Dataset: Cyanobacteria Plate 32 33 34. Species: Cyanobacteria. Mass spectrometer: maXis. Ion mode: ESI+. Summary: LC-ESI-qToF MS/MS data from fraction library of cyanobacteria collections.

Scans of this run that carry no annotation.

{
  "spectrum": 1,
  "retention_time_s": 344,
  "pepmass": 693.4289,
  "MZ": [151.0322, 173.0194, 173.0933, 193.0830, 194.0880, 230.1306, 232.1432, 253.1833, 271.1261, 273.1439, 323.1884, 339.1935, 340.1917, 341.2129, 357.2020, 358.2101, 359.2193, 360.2235, 363.1898, 379.1813, 381.1975, 383.2202],
  "abundance": [0.097, 0.077, 0.092, 0.277, 0.085, 0.079, 0.183, 0.090, 0.083, 0.077, 0.124, 0.107, 0.074, 0.160, 0.826, 0.325, 1.000, 0.166, 0.108, 0.126, 0.151, 0.223]
}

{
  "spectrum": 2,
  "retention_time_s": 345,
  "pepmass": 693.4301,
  "MZ": [173.0166, 191.0642, 192.1155, 193.0830, 207.0984, 215.0671, 231.0985, 233.1116, 273.1470, 323.1962, 335.2112, 339.1946, 341.2046, 357.2017, 358.2031, 359.2197, 360.2238, 363.1951, 379.2404, 381.2007, 382.2069, 383.2122],
  "abundance": [0.080, 0.113, 0.084, 0.657, 0.064, 0.083, 0.065, 0.097, 0.146, 0.085, 0.067, 0.113, 0.112, 0.577, 0.121, 1.000, 0.241, 0.105, 0.074, 0.113, 0.072, 0.147]
}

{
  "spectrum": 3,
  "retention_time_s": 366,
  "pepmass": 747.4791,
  "MZ": [325.2129, 326.2159, 385.2345, 386.2369],
  "abundance": [1.000, 0.293, 0.734, 0.243]
}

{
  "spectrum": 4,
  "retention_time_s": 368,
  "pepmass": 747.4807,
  "MZ": [325.2139, 326.2155, 385.2356, 386.2372],
  "abundance": [1.000, 0.294, 0.777, 0.161]
}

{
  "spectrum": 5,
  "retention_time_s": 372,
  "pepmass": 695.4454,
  "MZ": [191.0680, 213.0516, 231.1367, 253.1599, 271.1310, 337.1118, 337.2353, 338.2369, 341.2093, 342.2068, 359.2180, 360.2231, 361.2269, 365.1322, 381.2002, 382.2096, 383.2209, 385.2375, 693.3798],
  "abundance": [0.724, 0.046, 0.046, 0.062, 0.046, 0.040, 0.052, 0.056, 0.151, 0.054, 1.000, 0.175, 0.114, 0.050, 0.362, 0.105, 0.112, 0.048, 0.047]
}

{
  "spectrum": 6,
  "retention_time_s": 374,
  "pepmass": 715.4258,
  "MZ": [218.1462, 229.1425, 242.1473, 250.1760, 303.2046, 359.2272, 369.1605, 369.2504, 370.1699, 371.1615, 381.2040, 383.2104, 435.2179, 715.4261],
  "abundance": [0.071, 0.073, 0.079, 0.043, 0.114, 0.071, 0.229, 0.214, 0.073, 0.073, 0.109, 0.088, 0.094, 1.000]
}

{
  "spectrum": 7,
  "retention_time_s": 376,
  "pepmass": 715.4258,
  "MZ": [176.1047, 177.1134, 232.1665, 242.1506, 243.1537, 290.1940, 303.2043, 304.2057, 337.1955, 369.1640, 369.2484, 370.1676, 370.2513, 383.2246, 399.1856, 401.2261, 413.2621, 419.2219, 434.1948, 435.2109, 436.2068, 715.4249],
  "abundance": [0.039, 0.039, 0.031, 0.112, 0.031, 0.033, 0.099, 0.044, 0.043, 0.050, 0.145, 0.075, 0.040, 0.062, 0.047, 0.044, 0.032, 0.036, 0.032, 0.228, 0.056, 1.000]
}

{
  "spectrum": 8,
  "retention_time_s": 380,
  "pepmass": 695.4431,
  "MZ": [151.0367, 173.0164, 191.0608, 253.1510, 313.1923, 323.1952, 324.2018, 325.2164, 337.1131, 337.2367, 338.2390, 341.2079, 342.2117, 359.2179, 360.2210, 361.2281, 363.1858, 381.2026, 383.2174, 384.2210, 385.2326, 386.2450],
  "abundance": [0.250, 0.180, 0.091, 0.072, 0.094, 0.447, 0.147, 0.164, 0.091, 0.381, 0.120, 0.172, 0.142, 1.000, 0.207, 0.154, 0.099, 0.213, 0.560, 0.109, 0.324, 0.077]
}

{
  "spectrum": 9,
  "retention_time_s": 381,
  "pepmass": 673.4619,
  "MZ": [151.0349, 177.1224, 191.0673, 192.1115, 195.0980, 195.1367, 231.0938, 252.1396, 253.1434, 273.1468, 319.2218, 337.2339, 338.2351, 339.2434, 341.2031, 359.2190, 360.2218, 361.2337, 362.2397],
  "abundance": [0.512, 0.283, 0.108, 0.055, 0.047, 0.057, 0.063, 0.044, 0.055, 0.043, 0.065, 1.000, 0.150, 0.047, 0.155, 0.910, 0.193, 0.114, 0.050]
}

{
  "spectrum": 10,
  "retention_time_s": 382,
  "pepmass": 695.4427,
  "MZ": [135.0794, 151.0346, 152.0377, 173.0180, 191.0685, 229.0759, 307.1111, 307.1578, 323.1970, 324.2020, 337.1029, 337.2348, 338.1028, 338.2393, 341.2101, 342.2108, 343.2176, 359.2177, 360.2248, 383.2180, 384.2188, 385.2338],
  "abundance": [0.086, 0.249, 0.077, 0.102, 0.091, 0.070, 0.064, 0.066, 0.830, 0.247, 0.238, 0.405, 0.065, 0.104, 0.201, 0.112, 0.079, 0.577, 0.151, 1.000, 0.193, 0.078]
}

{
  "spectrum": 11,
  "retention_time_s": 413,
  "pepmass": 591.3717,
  "MZ": [315.1628, 316.1640, 317.1685, 333.1729, 334.1805],
  "abundance": [1.000, 0.257, 0.081, 0.250, 0.054]
}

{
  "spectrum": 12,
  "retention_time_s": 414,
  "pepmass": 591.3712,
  "MZ": [315.1625, 316.1664, 333.1719, 334.1772],
  "abundance": [1.000, 0.185, 0.220, 0.107]
}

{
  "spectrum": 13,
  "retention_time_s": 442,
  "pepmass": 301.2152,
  "MZ": [105.0693, 119.0846, 131.0847, 133.0996, 145.0999, 147.1161, 159.1157, 161.1322, 165.0889, 175.1465, 181.1218, 185.1298, 189.1285, 189.1600, 190.1647, 203.1390, 207.1372, 243.2089, 261.1808, 267.2099, 285.2234, 301.2188],
  "abundance": [0.768, 0.830, 0.587, 0.925, 0.751, 1.000, 0.997, 0.775, 0.471, 0.839, 0.625, 0.512, 0.508, 0.836, 0.488, 0.700, 0.874, 0.440, 0.501, 0.501, 0.515, 0.686]
}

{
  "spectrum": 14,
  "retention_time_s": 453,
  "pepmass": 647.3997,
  "MZ": [301.1405, 323.1943, 335.2506, 341.1790, 343.2196, 347.1925, 348.1993, 350.1785, 369.1883, 370.2350, 645.4096, 647.3971],
  "abundance": [0.048, 0.138, 0.073, 0.053, 0.067, 1.000, 0.129, 0.066, 0.046, 0.072, 0.060, 0.106]
}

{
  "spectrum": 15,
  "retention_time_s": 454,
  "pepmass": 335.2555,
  "MZ": [154.9644, 193.1046, 201.0298, 207.0438, 277.1548, 317.1727, 333.1536, 335.2541],
  "abundance": [0.031, 0.049, 0.047, 0.047, 0.031, 0.033, 0.135, 1.000]
}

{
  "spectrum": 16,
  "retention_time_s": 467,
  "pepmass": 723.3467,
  "MZ": [175.0795, 340.1860, 341.1838, 359.2075, 372.1532, 406.1495, 407.1462, 721.4972, 723.3454],
  "abundance": [0.160, 0.163, 0.096, 0.067, 0.055, 0.103, 0.055, 0.058, 1.000]
}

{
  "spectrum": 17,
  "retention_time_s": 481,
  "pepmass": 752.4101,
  "MZ": [218.1529, 219.1539, 242.1523, 243.1577, 256.1637, 330.2249, 340.1859, 343.1927, 361.1864, 369.2505, 370.2534, 370.3210, 374.1748, 401.2308, 403.2396, 406.1512, 407.1381, 434.2011, 435.2106, 436.2122, 437.2099, 752.4088],
  "abundance": [0.026, 0.031, 0.081, 0.035, 0.032, 0.032, 0.043, 0.036, 0.025, 0.249, 0.063, 0.028, 0.029, 0.033, 0.037, 0.065, 0.026, 0.040, 0.195, 0.075, 0.042, 1.000]
}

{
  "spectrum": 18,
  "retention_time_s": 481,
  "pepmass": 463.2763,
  "MZ": [173.0332, 188.0521, 189.0544, 190.0451, 205.0794, 206.0802, 349.2041, 359.1660, 402.2797, 463.2820],
  "abundance": [0.057, 1.000, 0.129, 0.050, 0.159, 0.054, 0.056, 0.044, 0.080, 0.293]
}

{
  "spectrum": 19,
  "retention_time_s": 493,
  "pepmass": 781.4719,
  "MZ": [242.1505, 327.2307, 329.2169, 369.2509, 370.2532, 435.2174, 435.2771, 436.2121, 437.2059, 779.5466, 781.4719],
  "abundance": [0.117, 0.079, 0.044, 0.129, 0.044, 0.153, 0.042, 0.105, 0.072, 0.058, 1.000]
}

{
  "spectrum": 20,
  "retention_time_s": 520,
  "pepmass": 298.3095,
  "MZ": [95.0887, 187.1689, 228.2301, 239.2363, 257.2459, 258.2526, 275.2553, 298.3100],
  "abundance": [0.087, 0.045, 0.160, 0.081, 0.190, 0.064, 0.091, 1.000]
}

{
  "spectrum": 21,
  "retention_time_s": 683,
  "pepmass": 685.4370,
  "MZ": [665.4592, 685.4368],
  "abundance": [0.030, 1.000]
}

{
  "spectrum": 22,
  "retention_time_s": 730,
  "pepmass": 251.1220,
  "MZ": [172.0960, 186.1109, 194.0790],
  "abundance": [1.000, 0.060, 0.137]
}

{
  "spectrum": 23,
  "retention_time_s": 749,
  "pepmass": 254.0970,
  "MZ": [172.0943, 173.0994, 174.0998, 186.1105, 194.0778, 195.0771, 254.0968],
  "abundance": [1.000, 0.132, 0.044, 0.072, 0.057, 0.041, 0.259]
}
